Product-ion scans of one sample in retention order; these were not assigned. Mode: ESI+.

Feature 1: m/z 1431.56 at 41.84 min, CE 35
m/z	797.45	1155.52	1266.48	1276.50	1318.40	1322.55	1323.58	1332.60	1339.43	1340.47	1349.55	1350.54	1367.54	1385.58	1386.69	1395.46	1396.49	1402.49	1403.47	1412.87	1413.61	1414.62
Rel. Int.	2	3	3	2	2	2	2	3	4	2	13	7	100	3	2	4	5	2	6	7	18	11

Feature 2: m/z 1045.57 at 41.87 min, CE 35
m/z	521.33	634.29	698.43	741.54	758.53	845.42	980.83	983.78	985.51	997.70	1001.52	1005.25	1009.60	1010.45	1015.58	1018.00	1022.90	1026.15	1026.90	1027.63	1028.57	1029.44
Rel. Int.	6	5	5	8	14	7	6	5	5	6	30	5	8	9	28	6	8	5	18	100	34	5

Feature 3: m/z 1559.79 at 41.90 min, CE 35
m/z	609.28	783.36	801.39	866.50	951.59	1066.60	1163.80	1276.07	1276.76	1297.76	1326.59	1391.43	1413.46	1494.81	1498.85	1499.87	1514.91	1523.73	1528.88	1530.01	1540.95	1541.87
Rel. Int.	11	15	14	9	20	13	35	10	96	10	20	12	15	16	13	19	17	18	21	13	51	100

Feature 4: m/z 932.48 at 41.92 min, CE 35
m/z	359.16	391.01	521.24	698.41	741.35	758.39	879.40	884.62	885.56	887.37	888.45	892.09	895.55	896.47	897.45	902.52	909.90	912.09	912.90	913.77	914.51	915.49
Rel. Int.	7	6	8	11	13	15	7	11	12	8	26	6	8	15	9	48	9	7	7	54	100	43

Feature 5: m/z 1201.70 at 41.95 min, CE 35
m/z	758.50	826.51	836.66	845.52	932.66	940.82	951.18	952.00	1009.55	1027.61	1045.66	1123.74	1139.48	1141.72	1153.85	1157.80	1165.72	1166.70	1171.75	1182.54	1183.74	1184.73
Rel. Int.	17	14	12	11	10	15	9	8	10	14	28	11	11	54	9	31	24	24	30	11	100	55

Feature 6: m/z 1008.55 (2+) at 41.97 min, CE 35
m/z	758.43	780.25	836.52	837.16	845.53	894.32	932.53	933.57	943.05	951.02	951.74	971.54	972.55	990.37	991.01	991.62	1045.55	1046.59	1084.66	1201.78	1202.77	1314.82
Rel. Int.	44	31	73	93	35	21	99	32	25	76	100	64	36	39	41	41	82	39	35	82	43	32

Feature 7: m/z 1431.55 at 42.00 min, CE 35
m/z	1137.95	1155.42	1185.31	1266.60	1302.54	1318.08	1332.63	1339.47	1340.39	1349.57	1350.49	1367.51	1370.56	1385.65	1386.64	1395.44	1396.48	1402.73	1403.51	1412.67	1413.63	1414.66
Rel. Int.	2	3	3	2	3	3	3	4	4	12	10	100	2	2	2	5	5	2	6	6	32	12

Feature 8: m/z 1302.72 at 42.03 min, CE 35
m/z	559.38	595.33	611.30	613.32	708.25	726.37	744.29	759.55	839.34	857.28	910.33	926.57	956.33	987.55	1039.53	1057.42	1102.63	1138.49	1266.00	1283.88	1284.72	1285.86
Rel. Int.	26	30	17	16	34	27	21	57	25	23	25	18	18	62	21	30	16	16	16	75	100	16

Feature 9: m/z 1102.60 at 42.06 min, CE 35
m/z	446.37	526.22	544.25	559.33	597.28	657.15	710.39	724.23	726.30	728.49	758.92	759.71	839.35	857.43	874.49	938.49	956.57	987.69	1037.67	1083.71	1084.53	1085.51
Rel. Int.	27	50	34	33	24	26	41	23	27	38	31	72	52	82	23	25	42	59	31	59	100	84

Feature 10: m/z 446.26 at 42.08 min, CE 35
m/z	129.08	130.06	147.11	173.09	183.14	201.06	228.06	229.09	246.18	300.25	324.86	357.28	367.31	402.08	403.15	410.26	411.21	418.21	427.27	428.09	428.97	445.94
Rel. Int.	4	2	10	2	5	10	15	4	100	3	3	2	2	5	6	4	3	3	8	28	12	3

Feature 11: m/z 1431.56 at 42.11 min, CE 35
m/z	1155.34	1281.41	1318.49	1322.43	1332.43	1339.33	1340.55	1349.12	1349.77	1350.72	1366.92	1367.53	1385.51	1386.73	1395.31	1396.42	1403.41	1412.83	1413.68	1414.56
Rel. Int.	4	2	3	2	4	5	4	4	10	8	11	100	2	2	6	4	6	14	23	13

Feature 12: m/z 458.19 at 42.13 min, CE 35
m/z	229.03	230.12	325.16	342.22	343.09	344.16	345.16	372.13	384.19	399.06	412.06	413.19	413.97	415.08	422.07	423.17	429.42	430.30	438.03	439.33	440.10	441.09
Rel. Int.	25	12	8	8	17	18	47	8	8	8	11	21	17	36	13	22	11	30	10	33	100	62

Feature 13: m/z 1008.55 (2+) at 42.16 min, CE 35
m/z	758.47	780.30	836.49	837.29	845.69	932.54	933.64	942.45	951.04	951.78	971.48	972.43	978.33	986.89	990.82	991.65	1045.63	1046.76	1084.54	1201.69	1202.68	1314.76
Rel. Int.	41	25	74	80	33	94	35	25	84	85	68	31	28	63	56	59	100	35	33	74	46	34

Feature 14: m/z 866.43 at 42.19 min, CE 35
m/z	345.29	609.33	638.28	719.48	724.60	729.97	744.06	751.80	802.57	811.30	812.84	819.70	820.47	821.48	829.82	830.81	837.55	838.56	845.96	847.51	848.40	849.56
Rel. Int.	7	17	5	5	5	5	5	6	5	6	6	6	8	10	13	6	16	6	5	48	100	13

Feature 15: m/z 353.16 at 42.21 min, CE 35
m/z	195.12	220.18	221.18	222.21	238.22	239.08	290.56	291.19	292.23	307.00	308.21	309.07	310.06	311.94	317.23	318.15	325.15	332.89	334.26	335.09	336.09	353.05
Rel. Int.	3	2	3	2	21	82	3	10	4	4	7	10	7	2	7	3	9	2	14	100	26	4

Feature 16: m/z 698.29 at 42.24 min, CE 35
m/z	385.39	407.15	474.09	498.35	569.47	583.59	585.23	589.38	603.92	607.24	639.06	652.32	654.18	661.48	662.32	669.71	670.43	679.59	680.29	681.22	682.38	688.58
Rel. Int.	9	8	7	12	10	8	20	10	6	27	7	12	8	7	29	15	44	44	100	15	7	17

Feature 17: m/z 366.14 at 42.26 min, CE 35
m/z	125.88	130.00	138.10	144.03	147.08	168.03	186.05	204.09	216.98	251.36	252.16	320.15	321.17	322.11	322.94	325.16	337.23	338.29	345.90	347.26	348.08	349.21
Rel. Int.	13	6	61	9	9	46	37	100	10	5	7	7	6	8	10	8	11	17	5	56	80	10

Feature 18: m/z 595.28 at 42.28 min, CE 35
m/z	239.20	353.08	465.62	466.36	472.99	481.05	482.18	500.90	533.15	534.25	549.10	550.17	551.10	558.99	560.06	566.67	567.38	575.18	576.40	577.19	578.27	585.82
Rel. Int.	6	6	5	6	4	5	5	9	7	5	10	7	11	14	10	6	15	6	19	100	36	10

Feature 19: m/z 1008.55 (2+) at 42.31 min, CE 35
m/z	758.46	780.31	827.90	836.78	845.47	932.52	933.48	951.32	971.64	972.69	977.34	978.44	986.59	990.41	991.32	1045.67	1046.63	1084.54	1085.64	1201.78	1202.84	1314.84
Rel. Int.	29	13	17	83	20	46	16	100	37	24	13	16	21	30	36	38	14	28	13	41	21	14

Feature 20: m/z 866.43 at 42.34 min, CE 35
m/z	345.29	609.36	627.33	633.39	638.34	720.24	724.29	751.57	752.40	819.63	821.40	822.63	829.04	829.99	830.88	835.43	837.51	838.50	846.07	847.51	848.46	849.59
Rel. Int.	9	23	6	6	6	8	6	8	5	5	12	7	6	12	6	5	15	12	9	66	100	8

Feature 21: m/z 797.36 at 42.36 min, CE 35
m/z	385.17	498.28	569.29	610.39	665.14	668.39	680.22	683.00	684.31	688.30	698.43	703.16	706.33	751.42	752.63	760.82	761.47	769.27	777.02	778.07	779.20	780.47
Rel. Int.	5	5	5	9	5	5	11	7	13	5	19	5	14	9	10	11	10	27	6	6	100	7

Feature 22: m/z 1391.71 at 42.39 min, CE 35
m/z	555.24	609.52	702.40	795.38	801.34	866.54	912.48	930.32	1011.30	1029.49	1140.52	1163.10	1163.72	1258.60	1276.65	1326.76	1355.62	1363.90	1369.04	1372.64	1373.51	1374.57
Rel. Int.	8	28	9	19	9	10	18	26	14	21	14	20	43	11	100	10	12	9	10	12	74	32

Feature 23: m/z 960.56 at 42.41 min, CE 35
m/z	571.42	652.19	823.98	838.01	845.64	897.01	914.20	915.34	916.30	918.34	921.10	924.01	924.87	925.88	926.90	932.57	940.74	941.61	942.30	943.56	944.84	946.24
Rel. Int.	10	9	10	12	17	28	23	9	11	11	11	11	12	30	9	13	9	15	100	90	12	9

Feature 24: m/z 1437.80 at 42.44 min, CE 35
m/z	625.20	668.27	942.63	973.44	1077.47	1164.46	1234.75	1246.84	1251.74	1263.62	1367.82	1373.10	1373.88	1377.72	1392.74	1393.71	1401.74	1402.53	1403.64	1418.76	1419.64	1420.78
Rel. Int.	6	7	6	7	7	11	8	8	75	17	9	7	9	10	11	10	10	11	24	14	52	100

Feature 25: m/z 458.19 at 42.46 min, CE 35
m/z	201.20	229.21	230.24	341.04	342.38	343.18	344.37	345.16	373.01	394.92	412.16	413.17	414.30	415.12	421.85	423.10	429.14	430.21	437.88	439.40	440.16	441.11
Rel. Int.	9	13	16	8	9	16	14	33	8	10	9	25	17	29	12	20	16	47	9	41	100	55

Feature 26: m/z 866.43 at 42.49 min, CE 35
m/z	345.21	363.21	504.18	609.30	627.25	633.31	702.43	720.41	724.42	751.83	803.00	820.02	820.91	821.88	829.92	830.60	834.07	837.39	838.46	847.67	848.59	856.66
Rel. Int.	15	9	15	38	7	14	6	8	9	10	7	6	11	10	8	10	6	19	9	85	100	6

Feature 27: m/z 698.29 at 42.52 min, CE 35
m/z	274.01	385.17	393.07	498.33	551.21	555.36	569.29	579.34	585.31	589.30	607.28	627.20	639.14	652.29	653.35	662.29	663.26	670.26	679.27	680.23	681.33	688.71
Rel. Int.	4	13	4	7	7	5	11	5	18	9	22	4	4	15	5	26	10	43	7	100	7	5

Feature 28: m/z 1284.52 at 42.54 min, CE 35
m/z	698.27	797.41	854.39	926.39	967.32	985.53	1056.57	1080.60	1137.54	1155.50	1167.46	1171.47	1185.54	1193.60	1238.41	1239.48	1248.50	1249.52	1256.55	1265.97	1266.58	1267.46
Rel. Int.	8	7	8	11	7	6	11	7	8	24	12	30	20	27	13	11	17	22	46	39	100	96

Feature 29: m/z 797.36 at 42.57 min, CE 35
m/z	385.19	498.21	569.34	609.52	610.41	611.29	668.35	680.39	684.35	688.43	698.25	706.41	708.45	735.38	751.46	752.44	761.23	769.38	776.86	778.79	779.46	780.40
Rel. Int.	8	10	8	11	23	9	9	17	25	10	35	28	6	6	10	12	27	66	6	57	100	6

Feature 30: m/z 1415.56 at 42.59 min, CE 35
m/z	1057.32	1102.55	1116.43	1142.42	1155.46	1187.55	1266.57	1284.56	1286.49	1298.52	1302.56	1316.49	1324.52	1350.46	1369.58	1370.57	1379.52	1380.50	1387.51	1396.82	1397.57	1398.54
Rel. Int.	7	5	5	6	7	10	6	11	16	10	21	21	20	6	10	10	18	23	41	18	100	65

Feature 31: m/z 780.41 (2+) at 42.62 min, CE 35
m/z	284.10	369.19	397.15	514.31	609.37	694.31	724.38	762.25	763.10	765.40	771.22	795.49	866.47	867.53	932.50	951.44	1045.59	1066.63	1163.60	1164.60	1276.65	1391.67
Rel. Int.	18	12	15	3	6	4	5	8	9	5	4	4	18	4	6	4	4	5	100	44	4	5

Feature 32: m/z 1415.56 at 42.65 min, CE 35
m/z	797.30	1155.47	1169.50	1187.50	1211.52	1266.54	1284.61	1285.76	1286.71	1298.44	1302.41	1316.44	1324.52	1344.39	1369.56	1370.60	1379.52	1380.52	1387.51	1396.90	1397.61	1398.55
Rel. Int.	7	8	7	9	7	6	11	7	12	13	25	22	22	6	11	10	21	21	45	18	100	68

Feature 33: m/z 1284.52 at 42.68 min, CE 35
m/z	698.34	926.30	1056.39	1080.39	1084.42	1137.42	1154.85	1155.61	1167.39	1170.71	1171.48	1185.61	1193.40	1213.55	1238.49	1239.58	1248.46	1249.49	1256.51	1265.92	1266.62	1267.56
Rel. Int.	8	12	11	9	6	8	6	18	14	8	26	21	22	7	13	10	22	21	44	13	100	74

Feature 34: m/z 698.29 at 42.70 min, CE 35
m/z	298.05	385.16	407.17	474.11	498.39	551.28	555.26	569.25	579.39	585.13	589.24	607.24	650.40	652.30	653.37	662.26	663.28	669.76	670.37	679.64	680.35	681.34
Rel. Int.	5	14	8	7	10	6	6	15	6	21	10	32	5	14	7	27	8	7	44	19	100	7

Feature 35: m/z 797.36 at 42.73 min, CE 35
m/z	345.18	385.07	498.16	569.35	597.34	610.39	611.43	668.41	680.30	684.32	688.34	698.28	706.38	708.28	751.47	752.52	761.38	762.35	769.37	778.67	779.39	780.33
Rel. Int.	5	7	8	8	6	20	9	7	18	23	11	35	32	6	11	9	19	6	53	26	100	9

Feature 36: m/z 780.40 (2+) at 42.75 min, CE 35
m/z	284.10	369.26	397.21	609.33	639.07	676.29	694.51	724.55	762.54	765.45	795.46	866.40	867.59	932.58	1066.51	1145.62	1163.57	1164.57	1276.63	1326.56	1391.61	1392.67
Rel. Int.	18	11	16	9	4	4	4	4	7	5	4	17	6	4	7	4	100	52	6	4	6	4

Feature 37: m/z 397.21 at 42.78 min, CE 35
m/z	169.03	211.05	282.10	284.11	325.33	326.15	351.16	354.10	369.14	378.24	379.06	379.98
Rel. Int.	4	3	2	59	3	4	3	2	100	5	17	3

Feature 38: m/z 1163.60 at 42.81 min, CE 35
m/z	440.28	509.24	537.22	555.27	609.33	684.36	702.39	724.39	773.37	783.35	795.46	801.35	866.44	912.50	930.59	979.50	999.41	1017.44	1035.55	1048.66	1127.58	1145.54
Rel. Int.	9	9	20	25	51	17	14	17	7	19	16	24	14	20	34	13	12	19	11	7	11	100

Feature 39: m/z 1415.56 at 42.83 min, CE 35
m/z	1039.40	1057.46	1142.52	1155.53	1187.60	1211.50	1266.31	1284.55	1285.46	1286.44	1298.59	1302.52	1316.61	1324.59	1369.62	1370.50	1379.55	1380.54	1387.55	1396.93	1397.59	1398.52
Rel. Int.	6	6	6	7	10	7	9	11	6	16	10	25	21	18	10	10	18	24	43	25	100	68

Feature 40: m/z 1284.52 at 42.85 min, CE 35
m/z	926.46	967.39	993.41	1038.46	1056.40	1080.39	1137.48	1155.52	1167.39	1170.84	1171.52	1185.54	1193.56	1213.53	1238.51	1239.49	1248.46	1249.53	1256.47	1265.98	1266.70	1267.65
Rel. Int.	8	5	6	6	11	6	6	17	10	7	24	18	21	6	9	10	20	21	36	25	100	57

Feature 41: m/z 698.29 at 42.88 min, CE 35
m/z	385.20	407.25	474.09	498.23	555.40	569.25	579.30	585.20	589.35	607.33	609.31	627.28	650.43	652.41	653.37	662.20	663.32	669.59	670.28	679.67	680.36	681.37
Rel. Int.	13	7	6	12	5	16	5	22	8	29	4	6	5	10	9	26	7	6	49	21	100	6

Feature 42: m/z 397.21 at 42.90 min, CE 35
m/z	169.04	211.14	264.27	282.10	284.06	326.13	351.20	353.07	369.11	378.23	379.05	380.14
Rel. Int.	5	3	2	3	56	4	3	3	100	5	26	4

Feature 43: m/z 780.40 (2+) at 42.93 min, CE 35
m/z	284.12	369.28	397.20	609.37	658.02	666.26	724.34	751.43	752.50	758.33	761.46	762.46	765.42	795.40	866.47	932.45	951.55	1066.53	1163.55	1164.66	1326.50	1391.57
Rel. Int.	14	10	14	7	4	5	4	16	7	4	25	16	6	5	13	5	4	7	100	13	5	7

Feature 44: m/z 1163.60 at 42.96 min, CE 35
m/z	440.28	509.25	537.27	555.32	609.40	684.41	702.33	724.38	783.32	795.44	801.37	866.39	912.45	930.42	979.56	999.48	1017.53	1035.60	1048.69	1127.53	1144.95	1145.60
Rel. Int.	9	10	26	28	53	22	19	19	21	19	29	16	26	38	15	15	21	13	9	16	17	100

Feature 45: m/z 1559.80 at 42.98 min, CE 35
m/z	555.37	609.41	783.54	795.38	801.37	866.36	951.42	1066.56	1098.62	1163.63	1179.53	1197.50	1258.58	1276.63	1326.64	1391.72	1395.58	1413.79	1431.60	1523.73	1540.92	1541.75
Rel. Int.	7	10	9	11	7	16	27	9	7	40	10	11	11	100	20	17	7	9	10	11	12	57

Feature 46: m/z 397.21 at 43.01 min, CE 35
m/z	141.04	169.12	211.04	264.03	284.08	325.39	326.14	351.22	353.04	354.02	361.06	369.12	378.25	379.03	379.97	396.87
Rel. Int.	2	5	2	3	56	3	3	5	3	3	2	100	8	27	6	2

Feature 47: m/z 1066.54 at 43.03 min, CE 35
m/z	345.30	440.16	462.26	587.08	609.32	686.31	724.42	795.37	833.33	837.18	866.41	920.36	932.38	933.58	951.63	952.33	1034.43	1045.40	1046.74	1047.78	1048.58	1049.69
Rel. Int.	19	28	18	41	64	27	20	19	26	32	29	17	20	22	23	28	30	16	27	54	100	16

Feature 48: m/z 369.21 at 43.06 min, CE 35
m/z	169.01	209.31	237.05	256.08	272.16	280.10	284.05	298.00	323.07	324.29	325.11	325.96	327.94	333.17	340.55	341.20	351.01	352.07
Rel. Int.	3	4	5	3	5	2	100	13	4	3	5	3	3	3	4	25	49	8

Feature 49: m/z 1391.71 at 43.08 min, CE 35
m/z	555.16	609.34	724.42	765.31	795.05	801.38	866.61	912.27	930.39	1011.60	1029.46	1140.56	1145.65	1158.39	1163.53	1276.65	1340.43	1342.62	1355.15	1372.55	1373.57	1374.68
Rel. Int.	13	26	10	6	6	7	10	10	23	8	12	10	7	15	62	100	9	8	10	8	41	28

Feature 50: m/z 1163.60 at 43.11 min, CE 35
m/z	440.26	509.31	537.22	555.25	609.33	684.33	702.31	724.42	773.62	783.32	795.44	801.59	866.37	912.52	930.39	979.47	999.46	1017.52	1035.41	1127.62	1144.85	1145.56
Rel. Int.	11	10	25	28	58	19	18	19	8	23	17	22	19	21	39	13	13	21	16	11	10	100

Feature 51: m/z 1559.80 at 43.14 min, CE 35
m/z	555.39	609.47	783.46	795.37	801.46	866.39	930.43	951.54	1066.72	1098.41	1163.67	1179.50	1197.61	1258.77	1276.62	1326.58	1391.57	1413.55	1431.47	1523.82	1540.91	1541.73
Rel. Int.	10	11	8	12	9	13	11	25	8	13	50	8	10	11	100	22	21	14	12	9	13	63

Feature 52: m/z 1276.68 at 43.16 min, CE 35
m/z	555.33	609.27	650.42	668.44	724.35	795.40	801.33	815.31	896.45	914.29	979.63	1025.36	1043.54	1066.53	1162.62	1163.65	1175.62	1239.95	1240.69	1257.84	1258.61	1259.77
Rel. Int.	10	18	10	18	9	11	9	14	13	26	9	9	15	52	20	11	18	11	18	27	100	9

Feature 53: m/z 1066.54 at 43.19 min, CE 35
m/z	440.32	462.28	587.20	609.42	686.31	704.29	724.45	795.42	815.17	833.43	836.99	866.51	932.59	933.47	951.71	1021.69	1033.51	1036.37	1045.80	1047.71	1048.51	1049.45
Rel. Int.	21	15	46	71	31	13	19	17	19	23	27	33	13	18	31	14	13	25	26	43	100	14

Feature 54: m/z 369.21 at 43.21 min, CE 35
m/z	168.90	209.18	237.09	254.10	256.18	269.98	272.21	280.12	281.10	284.08	298.03	323.17	324.33	325.22	328.00	333.05	341.17	350.98	352.14	368.90
Rel. Int.	2	4	4	3	2	2	5	3	2	100	11	6	4	3	3	4	25	51	7	6

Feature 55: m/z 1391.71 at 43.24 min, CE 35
m/z	555.36	609.31	724.48	795.45	866.46	912.42	916.48	930.34	1011.32	1029.48	1066.54	1145.70	1158.59	1163.57	1245.71	1276.12	1276.80	1287.36	1342.64	1372.80	1373.70	1374.83
Rel. Int.	11	50	15	23	14	9	10	36	11	19	14	14	27	90	10	26	100	14	14	22	82	32

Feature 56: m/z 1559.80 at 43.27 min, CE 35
m/z	555.43	609.47	724.48	795.46	801.53	836.45	866.57	951.62	979.48	1098.51	1145.43	1163.60	1197.51	1258.43	1276.68	1308.65	1326.58	1391.63	1413.76	1431.60	1540.80	1541.76
Rel. Int.	11	10	8	9	7	7	12	25	8	9	7	46	11	7	100	10	14	20	7	9	13	60

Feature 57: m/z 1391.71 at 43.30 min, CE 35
m/z	555.57	609.36	783.33	795.43	866.46	912.46	930.49	979.62	1011.28	1029.46	1140.52	1145.56	1158.12	1158.74	1163.58	1276.61	1287.53	1342.66	1363.75	1372.57	1373.64	1374.71
Rel. Int.	11	33	13	14	15	23	26	9	10	14	12	11	10	21	76	100	10	17	11	12	55	36

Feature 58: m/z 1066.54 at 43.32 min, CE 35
m/z	345.20	440.17	462.29	587.13	609.32	686.24	724.37	795.44	815.25	836.81	837.52	866.35	920.59	951.91	1029.66	1032.68	1038.31	1045.77	1046.65	1047.58	1048.40	1049.22
Rel. Int.	22	27	17	31	56	31	23	22	17	16	15	21	18	48	17	15	17	40	16	36	100	24

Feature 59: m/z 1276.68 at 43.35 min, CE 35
m/z	537.17	609.47	795.40	801.23	866.38	896.47	914.43	930.49	1025.47	1043.48	1048.45	1066.60	1130.47	1161.91	1162.58	1163.57	1175.48	1239.84	1240.76	1247.67	1257.58	1258.54
Rel. Int.	11	20	11	11	15	11	13	12	12	14	10	63	14	11	26	14	18	12	15	16	22	100

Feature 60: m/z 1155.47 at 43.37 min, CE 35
m/z	698.31	779.35	797.33	926.43	931.46	1040.45	1042.70	1056.38	1064.59	1102.44	1110.53	1118.70	1119.62	1120.47	1125.34	1126.81	1127.58	1132.03	1134.45	1136.47	1137.44	1138.58
Rel. Int.	37	12	69	36	19	18	13	18	16	12	17	13	19	13	11	20	21	12	11	40	100	96

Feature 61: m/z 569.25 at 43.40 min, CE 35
m/z	298.18	365.11	393.23	455.15	456.24	474.94	478.41	480.13	484.25	498.20	510.22	523.35	524.29	525.07	533.15	534.11	540.59	541.32	549.03	550.48	551.22	552.24
Rel. Int.	5	4	5	5	10	7	14	4	4	8	8	7	8	6	16	9	5	24	6	23	100	15

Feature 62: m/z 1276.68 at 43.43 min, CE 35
m/z	537.21	555.18	609.37	668.43	795.56	896.56	912.47	914.47	979.60	1025.55	1043.52	1048.69	1066.59	1112.56	1162.47	1163.62	1175.64	1232.03	1240.80	1257.18	1257.97	1258.71
Rel. Int.	12	11	23	11	9	11	9	11	18	12	18	8	43	9	26	18	16	8	12	11	28	100

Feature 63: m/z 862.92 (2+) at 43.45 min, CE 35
m/z	402.23	515.50	628.55	715.54	716.56	734.34	748.53	797.71	798.57	800.22	818.51	827.09	828.62	844.80	845.61	846.42	991.61	992.73	1106.64	1192.41	1235.72	1336.70
Rel. Int.	43	36	18	70	29	21	21	64	20	18	19	24	32	100	68	25	36	23	30	19	20	19

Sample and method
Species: Homo sapiens
Acquired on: Thermo LTQ XL
Preparation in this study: Sweat pooled, frozen, lyophilized; SDS-PAGE in 2 gels (175 ug peptides or 2 ug protein), slices excised, in-gel digested, reversed-phase nanoLC-MS/MS (Easy-Spray PepMap) on LTQ XL.
Sample: material: sweat; fraction: gel slice 1; treatment: exercise on treadmill; method: gel loaded with 175ug_Peptide; chromatography: Reversed phase; Easy-Spray PepMap 50µm x 150µm, 100Å, 2µm
Title: The in-gel proteomic characterization of exercise-induced sweat - (part III)
Repository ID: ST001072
